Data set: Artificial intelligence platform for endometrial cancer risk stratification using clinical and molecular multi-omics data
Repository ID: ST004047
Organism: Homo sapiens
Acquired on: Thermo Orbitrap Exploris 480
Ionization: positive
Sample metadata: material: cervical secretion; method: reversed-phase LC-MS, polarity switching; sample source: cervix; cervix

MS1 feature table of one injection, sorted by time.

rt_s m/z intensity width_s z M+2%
414 481.689 2.3e6 5 2 -
414 603.342 7.0e5 7 - -
415 469.183 1.3e6 4 - -
415 292.227 9.4e5 7 - -
416 363.213 1.2e6 3 - -
416 358.201 1.5e6 3 - -
416 145.133 6.9e5 3 - -
417 439.191 3.1e6 4 1 -
417 437.193 2.3e6 3 - -
417 415.211 1.9e6 3 - -
417 753.378 1.9e6 3 - -
418 871.328 2.5e6 5 1 -
419 318.315 1.5e6 3 - -
419 254.212 1.3e6 3 - -
419 102.123 6.9e5 5 - -
420 724.281 1.0e6 9 - -
420 294.204 9.3e5 3 - -
420 73.076 8.7e5 11 - -
420 186.995 6.4e5 9 - -
420 164.920 6.2e5 5 - -
421 337.104 1.5e6 3 - -
421 149.060 1.3e6 3 - -
421 764.535 1.2e6 5 - -
421 344.279 1.1e6 3 - -
421 157.170 7.7e5 7 - -
421 173.078 7.5e5 8 - -
422 294.243 2.2e6 5 - -
422 214.253 1.4e6 5 - -
422 632.256 1.2e6 7 - -
422 277.216 1.1e6 15 - -
422 720.510 2.9e6 5 1 -
422 310.238 8.7e5 5 - -
422 144.138 6.5e5 7 - -
423 133.065 3.3e6 5 - -
423 279.123 1.3e6 6 - -
423 140.104 1.2e6 65 - -
424 530.234 1.4e6 5 - -
424 299.164 1.3e6 3 - -
424 681.440 1.0e6 3 - -
424 469.162 1.0e6 5 - -
424 277.078 1.1e6 3 - -
424 431.206 9.5e5 3 - -
425 272.295 3.4e6 5 - -
425 637.413 2.1e6 4 - -
425 295.261 1.8e6 4 - -
425 229.272 8.5e5 23 - -
425 295.227 6.8e5 5 - -
425 107.086 1.9e6 4 - -
425 583.255 1.2e6 3 - -
425 462.342 1.1e6 3 - -
425 783.572 7.8e5 7 - -
426 281.139 3.8e6 3 - -
426 593.387 2.2e6 4 - -
426 516.296 2.0e6 3 - -
426 295.118 1.6e6 4 - -
426 91.054 1.6e6 5 - -
426 397.201 1.4e6 3 - -
427 851.398 2.8e6 5 1 -
427 292.227 1.5e6 6 - -
427 161.096 1.3e6 3 - -
427 332.219 1.0e6 13 - -
427 293.211 1.0e6 3 - -
428 549.360 3.8e6 4 1 -
428 363.156 2.1e6 3 - -
428 339.154 2.0e6 3 - -
428 495.163 1.4e6 3 - -
429 401.123 9.1e5 3 - -
429 268.999 7.3e5 11 - -
429 505.334 3.9e6 4 - -
429 678.364 2.1e6 3 - -
429 483.353 1.6e6 4 - -
429 102.132 6.5e5 17 - -
430 358.331 2.0e6 4 - -
430 217.105 7.9e5 31 - -
431 461.308 3.8e6 4 1 -
431 439.326 3.0e6 4 - -
431 172.170 1.7e6 3 - -
432 312.253 1.0e6 3 - -
433 334.235 3.0e6 5 - -
433 294.243 1.7e6 5 - -
433 277.216 1.2e6 8 - -
433 295.227 8.4e5 3 - -
433 851.397 1.1e6 3 - -
433 107.086 7.7e5 3 - -
433 281.138 6.8e5 9 - -
433 302.269 5.9e5 5 - -
434 240.232 2.7e6 4 - -
434 278.209 2.1e6 3 - -
434 343.296 2.1e6 3 - -
434 256.227 1.7e6 3 - -
434 300.290 1.6e6 3 - -
434 365.277 1.4e6 4 - -
435 297.133 3.6e6 4 - -
435 133.065 2.9e6 5 - -
435 431.206 1.9e6 3 - -
435 282.279 1.1e6 3 - -
435 279.123 1.0e6 3 - -
435 272.259 1.0e6 3 - -
435 239.149 8.8e5 5 - -
435 304.323 5.2e5 7 - -
435 250.257 4.6e5 4 - -
437 324.274 1.7e6 3 - -
437 299.162 1.3e6 3 - -
437 494.285 1.2e6 4 - -
437 432.310 1.1e6 3 - -
437 159.117 1.0e6 3 - -
437 321.144 6.9e5 4 - -
437 472.303 2.6e6 5 1 -
437 195.123 6.4e5 3 - -
438 505.361 7.2e5 4 - -
439 332.219 7.4e5 3 - -
439 263.222 3.1e6 3 - -
439 151.096 7.6e5 3 - -
440 300.290 1.4e6 4 - -
440 292.225 1.1e6 15 - -
440 102.124 1.0e6 12 - -
440 209.117 7.0e5 3 - -
440 130.159 6.7e5 19 - -
441 221.117 2.7e6 3 - -
441 277.180 1.1e6 3 - -
441 298.274 4.1e6 4 - -
441 280.264 1.8e6 4 - -
441 241.178 1.6e6 3 - -
441 354.227 1.1e6 3 - -
441 621.276 1.0e6 5 1 -
441 203.107 7.0e5 3 - -
442 296.258 4.1e6 12 1 -
442 387.133 3.2e6 4 - -
442 181.101 2.3e6 4 - -
442 343.188 1.7e6 5 - -
442 389.130 1.0e6 3 - -
442 365.170 8.8e5 4 - -
442 131.118 7.3e5 11 - -
442 156.138 5.5e5 5 - -
443 604.326 1.0e6 3 - -
443 609.283 7.7e5 3 - -
443 451.172 7.5e5 3 - -
444 359.219 7.1e5 3 - -
445 387.214 2.3e6 5 - -
445 695.398 1.9e6 4 - -
445 284.331 1.7e6 5 - -
445 302.269 1.2e6 4 - -
445 319.226 1.2e6 3 - -
445 739.422 8.6e5 3 - -
445 230.248 7.4e5 5 - -
445 381.261 5.7e5 4 - -
445 651.371 2.1e6 4 - -
445 409.196 1.1e6 4 - -
445 154.120 7.9e5 39 - -
446 607.345 2.8e6 5 1 -
446 431.240 2.6e6 5 - -
446 453.222 9.9e5 3 - -
446 497.248 6.5e5 3 - -
446 164.920 5.8e5 11 - -
446 173.078 5.0e5 10 - -
446 186.995 4.9e5 5 - -
447 519.293 2.7e6 5 1 -
447 563.319 2.7e6 5 1 -
447 475.266 2.3e6 5 - -
447 263.237 8.4e5 3 - -
447 496.340 7.3e5 17 - -
447 281.248 6.7e5 3 - -
448 316.285 1.9e6 3 - -
448 254.248 1.9e6 4 - -
448 302.305 1.0e6 6 - -
449 286.311 3.3e6 4 1 -
449 505.361 1.0e6 12 - -
449 337.254 2.1e6 4 - -
449 279.232 1.9e6 6 - -
449 314.269 1.7e6 5 - -
449 317.157 9.6e5 3 - -
449 514.395 9.1e5 3 - -
450 318.300 3.9e6 5 - -
450 270.243 1.0e6 17 - -
451 399.216 1.1e6 3 - -
451 83.060 6.3e5 16 - -
451 147.080 1.4e6 3 - -
451 352.296 8.2e5 3 - -
452 301.216 2.1e6 3 - -
452 356.352 1.5e6 5 - -
452 470.369 9.0e5 3 - -
452 102.132 7.7e5 6 - -
452 396.420 7.5e5 3 - -
453 261.222 2.4e6 7 - -
453 307.227 2.3e6 4 - -
453 364.144 1.8e6 3 - -
453 347.219 1.4e6 4 - -
453 164.920 5.5e5 11 - -
453 312.253 1.0e6 7 - -
453 370.306 6.1e5 7 - -
453 236.242 4.7e5 5 - -
454 242.284 2.0e6 5 - -
454 426.343 7.4e5 3 - -
455 332.316 3.3e6 5 - -
455 323.159 3.3e6 3 - -
455 455.254 1.3e6 3 - -
456 665.308 3.7e6 4 1 -
456 413.195 1.0e6 3 - -
456 836.595 6.0e5 3 - -
456 362.899 5.4e5 16 - -
